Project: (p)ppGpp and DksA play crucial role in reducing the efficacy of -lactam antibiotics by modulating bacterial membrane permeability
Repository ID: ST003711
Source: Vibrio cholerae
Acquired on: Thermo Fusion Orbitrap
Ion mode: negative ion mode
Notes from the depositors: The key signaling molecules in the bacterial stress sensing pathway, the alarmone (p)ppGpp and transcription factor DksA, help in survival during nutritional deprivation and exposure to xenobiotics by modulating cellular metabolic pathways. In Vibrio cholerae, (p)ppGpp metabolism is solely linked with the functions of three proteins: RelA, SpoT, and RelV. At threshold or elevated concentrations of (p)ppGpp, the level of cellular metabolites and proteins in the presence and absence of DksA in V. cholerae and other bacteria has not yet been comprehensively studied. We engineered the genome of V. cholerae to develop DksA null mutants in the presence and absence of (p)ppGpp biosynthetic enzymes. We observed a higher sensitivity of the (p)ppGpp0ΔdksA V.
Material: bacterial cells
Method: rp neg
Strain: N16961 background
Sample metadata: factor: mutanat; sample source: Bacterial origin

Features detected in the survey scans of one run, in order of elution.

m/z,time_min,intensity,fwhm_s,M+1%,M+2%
177.8448,1.38,4.0e3,11,-,-
284.8635,1.41,3.0e4,7,-,-
215.0174,1.41,2.3e4,9,-,-
292.8953,1.41,2.2e4,7,-,-
344.8746,1.41,2.1e4,7,-,-
179.9833,1.41,1.8e4,7,-,-
294.8923,1.41,1.6e4,7,-,-
269.9556,1.41,1.5e4,7,-,-
251.9828,1.41,1.3e4,7,-,-
91.0136,1.41,1.2e4,23,-,-
143.9353,1.41,1.2e4,200,-,-
303.9359,1.41,1.2e4,7,-,-
257.9998,1.41,1.1e4,7,-,-
232.0076,1.41,1.0e4,9,-,-
136.8629,1.41,8.7e3,23,-,-
380.9402,1.41,8.0e3,7,-,-
240.9241,1.41,7.8e3,7,-,-
162.8933,1.41,7.2e3,170,-,-
308.0989,1.41,7.1e3,12,-,-
246.9551,1.41,6.5e3,7,-,-
173.0069,1.41,4.8e3,46,-,-
244.8846,1.41,4.6e3,35,-,-
101.9336,1.41,4.3e3,27,-,-
269.9066,1.41,4.0e3,50,-,-
368.9997,1.41,3.3e3,9,-,-
236.9993,1.44,1.1e4,11,-,-
208.9318,1.44,7.5e3,78,-,-
246.8645,1.44,6.7e3,46,-,-
118.9325,1.44,6.5e3,19,-,-
201.9570,1.44,4.7e3,12,-,-
658.9864,1.44,4.5e3,19,-,-
232.9445,1.44,4.2e3,23,-,-
172.8301,1.44,4.1e3,21,-,-
245.9470,1.47,3.0e4,18,-,-
236.9266,1.47,1.4e4,74,-,-
309.8565,1.47,1.2e4,69,-,-
554.0779,1.47,7.7e3,11,-,-
290.9403,1.50,1.3e4,14,-,-
146.9613,1.50,9.3e3,23,-,-
184.9547,1.50,8.7e3,12,-,-
292.9451,1.50,7.1e3,12,-,-
186.9295,1.50,5.7e3,44,-,-
309.8701,1.50,4.9e3,23,-,-
375.8437,1.50,4.7e3,67,-,-
260.9835,1.50,4.6e3,11,-,-
370.8864,1.50,4.0e3,46,-,-
343.8675,1.50,3.7e3,12,-,-
115.0147,1.50,3.1e3,16,-,-
226.9093,1.53,1.9e4,51,-,-
91.0141,1.53,1.4e4,57,-,-
297.9794,1.53,1.0e4,14,-,-
270.9606,1.53,6.1e3,11,-,-
218.8778,1.53,4.9e3,19,-,-
191.9311,1.53,4.5e3,19,-,-
179.0349,1.53,3.0e3,27,-,-
216.8804,1.56,2.4e4,28,-,-
156.0301,1.56,1.4e4,14,-,-
274.9723,1.56,7.9e3,11,-,-
434.8595,1.56,7.9e3,11,-,-
228.9047,1.56,7.6e3,14,-,-
186.8976,1.56,7.3e3,69,-,-
425.9117,1.56,6.8e3,16,-,-
281.9051,1.56,5.7e3,12,-,-
379.9063,1.56,5.6e3,11,-,-
377.8440,1.56,5.5e3,65,-,-
502.8468,1.56,5.3e3,12,-,-
457.9402,1.56,4.5e3,7,-,-
161.9620,1.56,3.3e3,14,-,-
357.9243,1.59,3.4e4,14,-,-
267.0723,1.59,3.2e4,11,-,-
280.9893,1.59,2.7e4,14,-,-
213.0017,1.59,2.6e4,14,-,-
275.9975,1.59,2.0e4,12,-,-
279.9081,1.59,2.0e4,14,-,-
241.8991,1.59,1.8e4,69,-,-
161.0454,1.59,1.5e4,16,-,-
199.9414,1.59,1.5e4,14,-,-
248.9785,1.59,1.3e4,14,-,-
287.9415,1.59,1.3e4,14,-,-
435.9586,1.59,9.3e3,12,-,-
405.0289,1.59,9.3e3,11,-,-
232.9885,1.59,9.3e3,14,-,-
167.0210,1.59,9.3e3,11,-,-
312.9269,1.59,8.8e3,12,-,-
182.9193,1.59,8.3e3,39,-,-
290.9451,1.59,8.3e3,12,-,-
285.9425,1.59,8.2e3,11,-,-
261.9420,1.59,7.7e3,12,-,-
224.9089,1.59,6.6e3,50,-,-
250.9755,1.59,6.3e3,11,-,-
374.9144,1.59,6.3e3,12,-,-
267.9289,1.59,5.1e3,11,-,-
163.9135,1.59,4.9e3,62,-,-
447.8937,1.59,4.8e3,12,-,-
245.1144,1.59,3.8e3,11,-,-
291.9410,1.59,3.6e3,9,-,-
221.0668,1.62,1.5e4,11,-,-
257.0435,1.62,8.3e3,11,-,-
348.9767,1.62,6.5e3,12,-,-
328.9708,1.62,5.6e3,11,-,-
247.8925,1.62,5.4e3,9,-,-
157.9671,1.62,5.2e3,7,-,-
149.0454,1.62,4.8e3,9,-,-
220.8730,1.62,4.6e3,7,-,-
212.8847,1.62,4.3e3,32,-,-
102.0276,1.62,4.1e3,19,-,-
195.8552,1.62,3.9e3,18,-,-
244.9855,1.62,3.7e3,16,-,-
282.8802,1.62,3.6e3,9,-,-
346.8796,1.62,3.1e3,7,-,-
216.8771,1.65,1.8e4,126,-,-
207.9187,1.65,1.7e4,60,-,-
420.8413,1.65,1.4e4,51,-,-
260.9165,1.65,1.2e4,76,-,-
91.2348,1.65,7.8e3,19,-,-
90.7728,1.65,7.6e3,28,-,-
134.9878,1.65,5.5e3,108,-,-
274.8590,1.65,4.9e3,50,-,-
396.8913,1.65,4.6e3,18,-,-
223.9022,1.65,4.6e3,44,-,-
179.8418,1.65,4.1e3,18,-,-
196.9218,1.65,4.0e3,21,-,-
138.9067,1.65,3.2e3,18,-,-
617.2259,1.65,3.0e3,11,-,-
304.8696,1.65,2.9e3,14,-,-
82.9717,1.67,3.2e4,18,-,-
275.8799,1.67,2.6e4,51,-,-
371.9012,1.67,2.4e4,51,-,-
243.0624,1.67,2.2e4,14,-,-
205.9359,1.67,1.9e4,76,-,-
209.9190,1.67,1.4e4,71,-,-
169.0118,1.67,9.8e3,30,-,-
191.8550,1.67,9.1e3,101,-,-
214.8926,1.67,7.5e3,74,-,-
182.8966,1.67,6.0e3,37,-,-
203.8444,1.67,5.7e3,28,-,-
217.8502,1.67,4.7e3,42,-,-
324.8463,1.67,3.9e3,14,-,-
173.0567,1.67,3.8e3,9,-,-
366.8699,1.67,3.7e3,46,-,-
150.9827,1.70,1.6e4,35,-,-
242.8876,1.70,1.4e4,34,-,-
91.0115,1.70,1.0e4,110,-,-
273.1206,1.70,6.9e3,14,-,-
171.1026,1.70,5.9e3,94,-,-
340.9466,1.70,5.1e3,16,-,-
226.8241,1.70,4.7e3,53,-,-
165.9291,1.70,4.6e3,65,-,-
165.8438,1.70,4.5e3,11,-,-
126.8808,1.70,4.3e3,19,-,-
182.9547,1.70,3.9e3,18,-,-
263.9572,1.70,3.8e3,11,-,-
174.8871,1.70,3.6e3,23,-,-
173.0091,1.73,3.3e4,25,-,-
267.8481,1.73,3.2e4,50,-,-
271.0063,1.73,2.0e4,9,-,-
213.0129,1.73,1.6e4,11,-,-
173.9261,1.73,1.2e4,39,-,-
325.8624,1.73,1.1e4,53,-,-
136.0281,1.73,1.1e4,9,-,-
90.9952,1.73,1.1e4,18,-,-
192.9898,1.73,1.0e4,9,-,-
306.9377,1.73,9.9e3,46,-,-
356.8308,1.73,9.7e3,62,-,-
181.0366,1.73,9.6e3,9,-,-
92.0252,1.73,9.0e3,9,-,-
219.8627,1.73,8.7e3,34,-,-
98.0245,1.73,8.6e3,58,-,-
178.0734,1.73,8.0e3,11,-,-
91.2349,1.73,7.6e3,11,-,-
287.9964,1.73,7.5e3,9,-,-
269.8452,1.73,7.4e3,30,-,-
290.8741,1.73,6.8e3,11,-,-
350.8584,1.73,5.7e3,67,-,-
199.8869,1.73,4.7e3,55,-,-
292.8704,1.73,4.7e3,14,-,-
410.8124,1.73,4.5e3,35,-,-
263.8557,1.73,4.5e3,32,-,-
391.8879,1.73,4.4e3,46,-,-
369.8439,1.73,4.4e3,46,-,-
250.9210,1.73,4.3e3,62,-,-
152.9253,1.73,4.2e3,25,-,-
604.0703,1.73,3.5e3,18,-,-
324.9427,1.73,3.2e3,14,-,-
243.0988,1.76,2.4e4,19,-,-
163.9413,1.76,2.1e4,173,-,-
272.9579,1.76,1.6e4,11,-,-
347.9413,1.76,1.3e4,9,-,-
256.8934,1.76,1.2e4,51,-,-
220.0088,1.76,1.1e4,9,-,-
279.9538,1.76,1.1e4,9,-,-
277.8769,1.76,1.0e4,18,-,-
185.9939,1.76,8.5e3,9,-,-
288.8770,1.76,7.6e3,9,-,-
492.8057,1.76,7.3e3,12,-,-
237.9078,1.76,6.6e3,115,-,-
85.0293,1.76,5.6e3,62,-,-
124.0402,1.76,3.0e3,19,-,-
229.8743,1.79,3.1e4,50,-,-
129.9362,1.79,1.2e4,32,-,-
